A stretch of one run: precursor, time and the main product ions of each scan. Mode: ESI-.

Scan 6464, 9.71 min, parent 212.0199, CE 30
m/e  INTENSITY
92.049  292
136.043  207
141.000  322
146.096  438
148.112  999
156.012  205

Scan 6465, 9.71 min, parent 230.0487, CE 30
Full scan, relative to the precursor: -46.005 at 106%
m/e  INTENSITY
92.335  183
94.259  155
184.043  340
213.977  999
214.002  373

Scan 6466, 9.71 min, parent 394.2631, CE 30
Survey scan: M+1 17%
m/e  INTENSITY
75.123  451
80.562  464
85.471  471
140.712  500
220.734  804
299.021  439
326.189  999

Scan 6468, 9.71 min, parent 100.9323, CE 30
m/e  INTENSITY
99.925  656
100.932  999

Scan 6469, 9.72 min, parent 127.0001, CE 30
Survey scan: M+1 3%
m/e  INTENSITY
126.904  999

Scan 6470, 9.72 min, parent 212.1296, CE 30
m/e  INTENSITY
92.049  295
136.043  208
141.000  298
146.097  460
148.112  999
156.011  229

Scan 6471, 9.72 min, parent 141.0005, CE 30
m/e  INTENSITY
73.422  999
125.959  839

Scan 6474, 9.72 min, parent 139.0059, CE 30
m/e  INTENSITY
96.959  999
99.992  39
139.006  411

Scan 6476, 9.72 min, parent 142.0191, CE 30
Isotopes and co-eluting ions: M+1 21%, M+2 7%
m/e  INTENSITY
72.201  599
79.676  639
99.622  591
115.028  999

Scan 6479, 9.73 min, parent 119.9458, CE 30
m/e  INTENSITY
119.946  70
120.019  87
120.055  999

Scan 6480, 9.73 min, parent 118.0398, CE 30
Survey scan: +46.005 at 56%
m/e  INTENSITY
91.029  544
118.040  999

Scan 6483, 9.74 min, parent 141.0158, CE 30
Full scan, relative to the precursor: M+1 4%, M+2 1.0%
m/e  INTENSITY
88.300  821
133.477  999

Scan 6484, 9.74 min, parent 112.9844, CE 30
m/e  INTENSITY
101.252  970
107.695  999

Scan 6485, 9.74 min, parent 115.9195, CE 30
m/e  INTENSITY
89.013  250
99.924  191
105.967  48
115.920  999

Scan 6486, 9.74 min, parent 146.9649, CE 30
m/e  INTENSITY
81.521  787
101.834  999

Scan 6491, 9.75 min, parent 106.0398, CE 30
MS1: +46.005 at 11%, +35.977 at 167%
m/e  INTENSITY
72.551  34
78.067  32
89.954  45
106.040  999

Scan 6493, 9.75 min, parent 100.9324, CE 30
m/e  INTENSITY
99.925  680
100.932  999

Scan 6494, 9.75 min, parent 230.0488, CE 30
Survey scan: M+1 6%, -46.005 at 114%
m/e  INTENSITY
213.970  447
213.996  999

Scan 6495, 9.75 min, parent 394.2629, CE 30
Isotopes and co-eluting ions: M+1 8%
m/e  INTENSITY
159.840  811
195.787  893
311.290  999

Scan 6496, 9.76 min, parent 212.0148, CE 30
m/e  INTENSITY
92.049  308
136.043  235
141.001  343
146.096  481
148.112  999
156.011  190

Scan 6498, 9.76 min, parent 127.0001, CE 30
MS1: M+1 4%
m/e  INTENSITY
112.246  999

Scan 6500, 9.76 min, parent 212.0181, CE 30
m/e  INTENSITY
92.049  301
136.043  222
141.000  323
146.096  426
148.112  999
156.012  220

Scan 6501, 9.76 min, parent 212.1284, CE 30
m/e  INTENSITY
92.049  258
134.027  49
136.043  172
141.000  255
146.096  432
148.112  999
156.012  195

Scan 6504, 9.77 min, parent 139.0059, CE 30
m/e  INTENSITY
76.782  53
91.497  44
92.876  58
96.959  999
119.738  52
139.006  464

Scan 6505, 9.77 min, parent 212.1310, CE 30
m/e  INTENSITY
92.049  279
134.027  54
136.043  213
141.000  274
146.096  393
148.112  999
156.011  189

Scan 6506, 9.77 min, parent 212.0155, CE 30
m/e  INTENSITY
92.049  281
134.027  59
136.043  195
141.000  279
146.096  480
148.112  999
156.011  201
212.013  79

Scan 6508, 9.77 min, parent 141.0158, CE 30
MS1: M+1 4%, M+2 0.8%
m/e  INTENSITY
76.842  919
96.590  867
98.589  999
115.079  750
116.129  846
121.744  853
129.955  824

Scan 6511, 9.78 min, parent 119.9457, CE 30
m/e  INTENSITY
81.030  999
118.060  832

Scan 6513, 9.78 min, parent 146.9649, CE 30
m/e  INTENSITY
111.317  960
140.836  999

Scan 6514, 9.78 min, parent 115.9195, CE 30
m/e  INTENSITY
76.083  49
89.013  298
99.925  115
115.920  999

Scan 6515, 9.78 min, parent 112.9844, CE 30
m/e  INTENSITY
73.098  932
75.907  861
78.098  999
86.046  959
97.875  800
100.089  910
105.882  938
108.007  933
108.016  994

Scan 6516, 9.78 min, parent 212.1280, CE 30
m/e  INTENSITY
92.049  297
136.043  223
141.000  295
146.096  421
148.112  999
156.011  211

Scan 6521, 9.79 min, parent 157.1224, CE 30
m/e  INTENSITY
75.007  71
89.013  11
89.023  18
97.930  10
98.938  333
113.060  15
113.096  11
113.925  999
114.933  40
116.024  13
130.040  17
157.122  425

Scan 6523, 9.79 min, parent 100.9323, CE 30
m/e  INTENSITY
99.925  658
100.932  999

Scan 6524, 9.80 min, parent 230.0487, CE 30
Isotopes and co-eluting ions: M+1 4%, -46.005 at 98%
m/e  INTENSITY
125.773  167
184.043  328
213.994  999
223.937  167

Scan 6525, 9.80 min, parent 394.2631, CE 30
m/e  INTENSITY
220.216  999
220.240  961
321.248  634

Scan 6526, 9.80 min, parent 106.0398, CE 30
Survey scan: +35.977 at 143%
m/e  INTENSITY
73.718  38
79.750  35
81.714  34
88.602  33
103.902  36
106.040  999

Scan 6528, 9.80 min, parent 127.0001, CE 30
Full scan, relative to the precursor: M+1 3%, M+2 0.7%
m/e  INTENSITY
87.185  894
87.592  999
107.748  887
117.055  775
120.878  809

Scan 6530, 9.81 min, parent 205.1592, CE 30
m/e  INTENSITY
119.945  15
162.892  208
175.860  12
205.159  999

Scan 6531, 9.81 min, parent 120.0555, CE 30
m/e  INTENSITY
120.019  160
120.056  999

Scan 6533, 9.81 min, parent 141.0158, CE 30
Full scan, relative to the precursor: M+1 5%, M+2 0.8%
m/e  INTENSITY
101.502  999
137.191  871

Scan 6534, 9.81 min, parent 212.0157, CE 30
m/e  INTENSITY
92.049  300
136.043  195
141.000  260
146.096  455
148.112  999
156.012  192

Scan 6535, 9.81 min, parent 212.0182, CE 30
m/e  INTENSITY
92.049  276
136.043  228
141.000  316
146.096  472
148.112  999
156.012  221

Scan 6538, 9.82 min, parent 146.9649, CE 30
m/e  INTENSITY
100.624  818
126.580  999

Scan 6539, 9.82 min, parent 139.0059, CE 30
m/e  INTENSITY
80.340  32
87.047  33
96.959  999
139.006  396

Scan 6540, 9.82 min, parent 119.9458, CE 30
m/e  INTENSITY
88.631  999

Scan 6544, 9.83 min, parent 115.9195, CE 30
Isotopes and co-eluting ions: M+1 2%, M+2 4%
m/e  INTENSITY
89.013  363
99.925  329
113.125  59
115.919  999

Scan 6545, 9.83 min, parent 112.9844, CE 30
m/e  INTENSITY
79.364  961
110.190  999

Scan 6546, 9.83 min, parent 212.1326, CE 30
m/e  INTENSITY
92.049  314
134.027  57
136.043  209
141.001  282
146.097  450
148.112  999
156.011  209

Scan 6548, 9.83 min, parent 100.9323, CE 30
m/e  INTENSITY
73.074  6
100.932  999

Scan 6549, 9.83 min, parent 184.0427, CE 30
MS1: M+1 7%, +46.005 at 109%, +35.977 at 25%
m/e  INTENSITY
76.969  52
94.979  33
148.021  5
157.051  7
164.016  7
166.032  139
182.027  11
184.043  999

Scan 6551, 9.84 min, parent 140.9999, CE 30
m/e  INTENSITY
75.430  940
78.970  949
80.356  872
120.941  999

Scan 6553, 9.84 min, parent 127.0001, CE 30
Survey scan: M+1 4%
m/e  INTENSITY
71.868  989
104.306  924
123.552  999

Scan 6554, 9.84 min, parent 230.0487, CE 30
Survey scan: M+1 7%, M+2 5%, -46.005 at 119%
m/e  INTENSITY
77.059  499
184.043  903
217.985  918
218.007  999

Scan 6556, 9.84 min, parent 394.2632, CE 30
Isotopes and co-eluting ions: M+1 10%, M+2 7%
m/e  INTENSITY
81.019  844
123.958  799
260.816  921
274.971  772
326.186  999

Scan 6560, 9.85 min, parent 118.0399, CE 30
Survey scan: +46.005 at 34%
m/e  INTENSITY
70.895  84
76.970  86
91.029  514
100.925  154
118.040  999

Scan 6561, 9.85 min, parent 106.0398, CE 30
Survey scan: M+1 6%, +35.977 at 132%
m/e  INTENSITY
86.116  30
106.040  999

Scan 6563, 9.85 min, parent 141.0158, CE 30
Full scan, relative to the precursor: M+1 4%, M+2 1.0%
m/e  INTENSITY
85.634  860
110.755  999

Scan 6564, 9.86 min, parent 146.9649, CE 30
m/e  INTENSITY
85.936  841
90.486  877
98.313  850
114.864  999

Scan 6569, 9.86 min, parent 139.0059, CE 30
m/e  INTENSITY
91.811  39
96.959  999
139.006  415

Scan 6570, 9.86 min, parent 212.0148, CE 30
m/e  INTENSITY
92.049  255
136.043  199
141.000  322
146.096  457
148.112  999
156.011  209

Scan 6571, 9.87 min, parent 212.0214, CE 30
m/e  INTENSITY
92.049  293
134.027  54
136.043  226
141.000  319
146.096  474
148.112  999
156.012  174

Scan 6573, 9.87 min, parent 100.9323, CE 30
m/e  INTENSITY
99.925  751
100.912  6
100.932  999

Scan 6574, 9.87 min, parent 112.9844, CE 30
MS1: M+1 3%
m/e  INTENSITY
70.377  840
73.020  781
78.902  999
103.491  882
109.388  906

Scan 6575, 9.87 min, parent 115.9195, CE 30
m/e  INTENSITY
89.013  146
99.925  145
115.920  999

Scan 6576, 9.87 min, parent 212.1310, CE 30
m/e  INTENSITY
92.049  295
136.043  228
141.000  313
146.096  466
148.112  999
156.011  235
212.135  67

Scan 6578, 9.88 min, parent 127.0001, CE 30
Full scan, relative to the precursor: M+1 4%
m/e  INTENSITY
93.236  981
113.123  999

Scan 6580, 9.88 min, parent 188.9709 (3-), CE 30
m/e  INTENSITY
107.024  26
108.177  13
113.036  11
118.965  49
129.869  13
146.960  147
160.976  999
161.012  67
188.971  228
220.310  19
221.511  11
256.031  13
265.932  11
547.796  12

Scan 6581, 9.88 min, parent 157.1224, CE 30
m/e  INTENSITY
75.007  97
89.023  33
91.029  12
93.053  11
97.930  13
98.938  355
113.060  11
113.096  11
113.925  999
114.933  35
130.040  29
157.122  440

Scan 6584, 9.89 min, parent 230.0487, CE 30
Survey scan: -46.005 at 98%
m/e  INTENSITY
77.877  563
184.043  999
219.174  970

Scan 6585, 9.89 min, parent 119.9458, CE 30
m/e  INTENSITY
73.109  999

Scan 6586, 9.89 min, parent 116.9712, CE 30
m/e  INTENSITY
90.008  179
99.925  999

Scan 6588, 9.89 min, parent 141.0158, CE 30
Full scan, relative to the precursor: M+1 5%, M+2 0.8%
m/e  INTENSITY
78.406  986
81.485  999
107.868  789

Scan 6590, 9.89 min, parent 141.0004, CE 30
m/e  INTENSITY
99.005  999
138.132  873

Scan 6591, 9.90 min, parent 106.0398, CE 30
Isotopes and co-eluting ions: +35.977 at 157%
m/e  INTENSITY
78.483  33
106.040  999

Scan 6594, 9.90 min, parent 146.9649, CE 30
m/e  INTENSITY
71.937  756
78.905  785
83.964  685
84.077  741
90.013  633
96.999  659
97.008  658
100.103  925
106.062  713
107.110  999
120.043  809
122.962  751

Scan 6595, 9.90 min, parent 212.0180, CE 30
m/e  INTENSITY
92.049  317
136.043  200
141.001  297
146.097  425
148.112  999
156.011  196

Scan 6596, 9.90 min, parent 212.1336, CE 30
m/e  INTENSITY
92.049  321
134.027  56
136.043  242
141.000  340
146.096  490
148.112  999
156.011  211
212.137  80

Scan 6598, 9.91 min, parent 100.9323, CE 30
m/e  INTENSITY
99.925  632
99.945  7
100.932  999
100.952  6

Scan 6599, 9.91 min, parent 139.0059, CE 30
m/e  INTENSITY
96.959  999
117.329  33
139.006  305

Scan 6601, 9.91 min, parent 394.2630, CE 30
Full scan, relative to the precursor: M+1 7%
m/e  INTENSITY
132.061  931
156.191  969
198.847  968
220.743  978
237.080  999

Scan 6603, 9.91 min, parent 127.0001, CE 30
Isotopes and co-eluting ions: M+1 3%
m/e  INTENSITY
70.150  883
94.446  938
109.615  999

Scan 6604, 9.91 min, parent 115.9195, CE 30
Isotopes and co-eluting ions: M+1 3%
m/e  INTENSITY
89.013  302
99.924  237
115.919  999

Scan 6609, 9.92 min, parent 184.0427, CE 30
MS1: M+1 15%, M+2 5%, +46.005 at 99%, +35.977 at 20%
m/e  INTENSITY
76.969  52
94.979  35
138.817  5
157.051  9
164.016  8
166.032  122
172.080  5
182.027  22
184.043  999

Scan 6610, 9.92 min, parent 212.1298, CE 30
m/e  INTENSITY
92.049  296
134.027  62
136.043  232
141.000  288
146.097  472
148.112  999
156.011  214

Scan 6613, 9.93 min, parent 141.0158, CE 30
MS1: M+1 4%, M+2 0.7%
m/e  INTENSITY
71.775  999
100.851  967

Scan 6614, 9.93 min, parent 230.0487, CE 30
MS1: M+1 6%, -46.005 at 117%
m/e  INTENSITY
79.427  236
95.609  231
126.300  240
175.253  257
184.043  999
208.285  262
219.162  251
219.183  430

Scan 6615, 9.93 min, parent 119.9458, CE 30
m/e  INTENSITY
88.043  953
119.945  999

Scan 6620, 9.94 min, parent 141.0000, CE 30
m/e  INTENSITY
71.905  791
71.913  819
75.934  734
76.028  853
78.023  741
88.110  908
90.908  849
96.989  802
99.054  888
100.895  999
111.018  899
112.151  805
121.920  853
135.955  866

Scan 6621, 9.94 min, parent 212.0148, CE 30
m/e  INTENSITY
92.049  280
136.043  199
141.000  276
146.096  444
148.112  999
156.011  216

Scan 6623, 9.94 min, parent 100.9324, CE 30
m/e  INTENSITY
99.925  679
100.932  999
100.952  7
101.059  8

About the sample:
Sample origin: Homo sapiens
Instrument: Thermo Q Exactive HF hybrid Orbitrap
Study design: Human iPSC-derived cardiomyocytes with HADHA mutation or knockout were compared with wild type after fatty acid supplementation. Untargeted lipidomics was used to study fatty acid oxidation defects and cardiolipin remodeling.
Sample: mass range: lowmz; method: reversed phase C18, negative mode; time: 12 days; material: iPSC-derived cardiomyocytes; genotype: wild type; treatment: fatty acid supplementation
Project: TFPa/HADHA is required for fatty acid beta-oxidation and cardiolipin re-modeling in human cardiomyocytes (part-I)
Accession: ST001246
